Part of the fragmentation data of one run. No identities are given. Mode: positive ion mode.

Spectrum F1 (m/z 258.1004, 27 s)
{100.023, 2}
{133.017, 2}
{145.019, 1}
{171.858, 1}
{180.818, 2}
{204.874, 2}
{207.932, 2}
{207.977, 2}
{224.234, 1}
{247.178, 2}
{258.097, 100}

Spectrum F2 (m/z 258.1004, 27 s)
{125.110, 65}
{175.973, 5}
{188.097, 15}
{190.027, 16}
{213.105, 6}
{240.251, 100}
{241.133, 13}

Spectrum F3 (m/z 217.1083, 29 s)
{111.001, 5}
{119.062, 8}
{129.005, 8}
{143.157, 5}
{153.869, 3}
{155.148, 50}
{158.014, 7}
{173.036, 86}
{199.174, 100}

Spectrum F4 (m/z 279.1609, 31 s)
{135.006, 4}
{149.063, 8}
{163.114, 9}
{192.210, 7}
{205.012, 100}
{221.019, 10}
{243.146, 5}
{251.285, 9}
{260.177, 4}
{261.232, 43}

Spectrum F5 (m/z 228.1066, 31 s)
{101.112, 11}
{128.974, 7}
{166.211, 19}
{169.130, 42}
{175.037, 19}
{187.031, 17}
{193.189, 62}
{210.208, 100}
{211.230, 69}

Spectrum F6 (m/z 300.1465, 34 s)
{97.950, 4}
{99.125, 24}
{157.988, 8}
{185.164, 6}
{198.179, 13}
{199.101, 14}
{200.127, 12}
{228.112, 5}
{256.229, 9}
{264.214, 3}
{265.244, 11}
{268.283, 21}
{269.318, 4}
{273.303, 15}
{281.232, 11}
{282.312, 100}
{283.189, 80}

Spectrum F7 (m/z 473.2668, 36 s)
{122.916, 22}
{253.213, 13}
{347.253, 4}
{357.236, 35}
{381.165, 5}
{386.398, 7}
{388.182, 99}
{390.950, 47}
{391.656, 25}
{399.246, 24}
{413.413, 21}
{415.203, 41}
{427.180, 26}
{429.201, 19}
{433.343, 50}
{437.427, 9}
{450.977, 44}
{454.950, 36}
{458.807, 100}
{464.459, 58}

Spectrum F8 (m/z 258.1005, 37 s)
{131.999, 2}
{132.111, 2}
{135.031, 2}
{140.977, 2}
{167.208, 2}
{202.187, 1}
{210.930, 2}
{241.888, 2}
{245.208, 2}
{258.097, 100}

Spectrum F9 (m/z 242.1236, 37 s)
{81.100, 7}
{142.013, 9}
{167.107, 12}
{181.190, 33}
{223.256, 34}
{224.233, 100}

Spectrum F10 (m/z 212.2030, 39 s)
{57.026, 6}
{121.119, 11}
{126.157, 9}
{128.166, 14}
{136.134, 60}
{138.184, 45}
{140.132, 13}
{141.066, 15}
{142.092, 10}
{152.190, 100}
{153.171, 60}
{166.082, 10}
{179.003, 5}

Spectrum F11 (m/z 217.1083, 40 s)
{111.034, 26}
{129.061, 5}
{143.091, 8}
{147.044, 4}
{155.136, 41}
{161.132, 4}
{173.064, 89}
{199.160, 100}

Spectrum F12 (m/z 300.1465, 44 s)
{111.012, 5}
{114.131, 23}
{124.953, 8}
{158.145, 33}
{212.264, 25}
{213.258, 23}
{236.768, 30}
{242.113, 3}
{243.126, 7}
{264.324, 9}
{268.288, 44}
{282.053, 33}
{283.311, 100}

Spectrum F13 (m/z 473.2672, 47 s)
{161.103, 52}
{222.979, 11}
{250.185, 22}
{251.209, 7}
{267.200, 40}
{279.171, 35}
{308.320, 7}
{329.271, 19}
{335.659, 21}
{357.362, 33}
{372.028, 21}
{385.115, 26}
{387.097, 29}
{387.859, 18}
{391.155, 100}
{397.249, 29}
{402.432, 6}
{404.989, 8}
{406.290, 15}
{413.968, 43}
{415.051, 36}
{455.395, 69}

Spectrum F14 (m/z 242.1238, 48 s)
{83.085, 7}
{169.200, 14}
{200.883, 14}
{207.259, 5}
{223.277, 18}
{224.205, 54}
{225.231, 100}

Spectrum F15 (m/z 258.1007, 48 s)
{97.902, 2}
{124.151, 2}
{135.063, 1}
{142.000, 2}
{225.055, 2}
{258.099, 100}

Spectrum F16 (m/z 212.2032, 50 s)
{97.132, 17}
{152.193, 100}
{178.221, 86}
{195.251, 67}

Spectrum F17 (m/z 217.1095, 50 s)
{125.108, 3}
{128.064, 3}
{129.089, 11}
{143.154, 5}
{155.051, 100}
{157.861, 9}
{172.987, 73}
{199.162, 54}

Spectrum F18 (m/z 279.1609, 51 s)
{113.085, 4}
{129.091, 5}
{139.079, 9}
{149.124, 44}
{167.022, 6}
{180.167, 3}
{197.191, 2}
{204.094, 7}
{205.031, 100}
{220.948, 23}
{242.215, 19}
{243.275, 25}
{261.218, 48}

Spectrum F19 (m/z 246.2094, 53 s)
{105.034, 13}
{183.193, 48}
{202.143, 100}
{229.221, 33}

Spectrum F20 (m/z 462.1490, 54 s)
{286.230, 9}
{303.170, 4}
{377.023, 4}
{391.033, 4}
{402.463, 2}
{404.258, 18}
{429.060, 3}
{443.215, 22}
{444.900, 100}

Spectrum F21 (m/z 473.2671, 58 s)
{200.009, 15}
{221.027, 24}
{228.109, 8}
{255.166, 26}
{303.303, 40}
{314.257, 4}
{345.318, 14}
{357.382, 9}
{390.986, 100}
{396.297, 14}
{411.275, 25}
{414.905, 61}
{419.502, 23}
{429.011, 18}
{455.336, 50}
{456.324, 16}

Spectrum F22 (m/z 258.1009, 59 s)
{94.030, 2}
{97.067, 2}
{150.955, 2}
{150.967, 2}
{151.032, 2}
{154.038, 2}
{157.799, 2}
{258.097, 100}

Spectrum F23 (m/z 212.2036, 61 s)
{72.071, 100}
{150.156, 6}
{152.184, 89}
{155.179, 8}
{166.065, 12}
{178.107, 12}

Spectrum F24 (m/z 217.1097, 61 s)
{80.987, 3}
{111.071, 13}
{155.109, 98}
{173.113, 52}
{176.069, 2}
{199.125, 100}

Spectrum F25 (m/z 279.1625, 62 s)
{99.113, 7}
{109.147, 7}
{149.024, 29}
{155.124, 7}
{165.119, 2}
{196.925, 3}
{202.240, 3}
{205.093, 100}
{221.208, 18}
{233.253, 2}
{243.123, 23}
{261.271, 58}

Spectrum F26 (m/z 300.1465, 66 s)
{114.029, 10}
{117.112, 30}
{182.134, 5}
{199.171, 18}
{212.204, 23}
{243.286, 100}
{244.156, 12}
{268.116, 52}
{283.206, 95}

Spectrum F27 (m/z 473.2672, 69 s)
{137.154, 32}
{206.164, 11}
{217.049, 27}
{317.173, 35}
{319.026, 5}
{341.268, 39}
{356.837, 12}
{359.340, 13}
{371.180, 16}
{391.060, 100}
{391.895, 43}
{399.337, 47}
{412.155, 13}
{415.247, 80}
{416.379, 37}
{417.419, 23}
{455.385, 58}

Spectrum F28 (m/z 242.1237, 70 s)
{154.111, 4}
{169.190, 10}
{184.233, 16}
{207.237, 17}
{224.161, 31}
{225.133, 100}

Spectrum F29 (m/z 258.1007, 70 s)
{92.067, 2}
{97.035, 2}
{105.978, 2}
{114.982, 1}
{119.980, 2}
{124.921, 2}
{179.849, 2}
{207.219, 2}
{258.098, 100}

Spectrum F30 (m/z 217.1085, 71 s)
{111.085, 15}
{139.176, 11}
{142.953, 19}
{155.119, 82}
{158.009, 13}
{173.098, 100}
{197.992, 5}
{199.132, 76}

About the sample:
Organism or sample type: Homo sapiens
Acquired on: LTQ Orbitrap Velos
Run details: strain: HEK293T; material: cells; treatment: viral protein NSP6 plasmid; time: 48 h
Data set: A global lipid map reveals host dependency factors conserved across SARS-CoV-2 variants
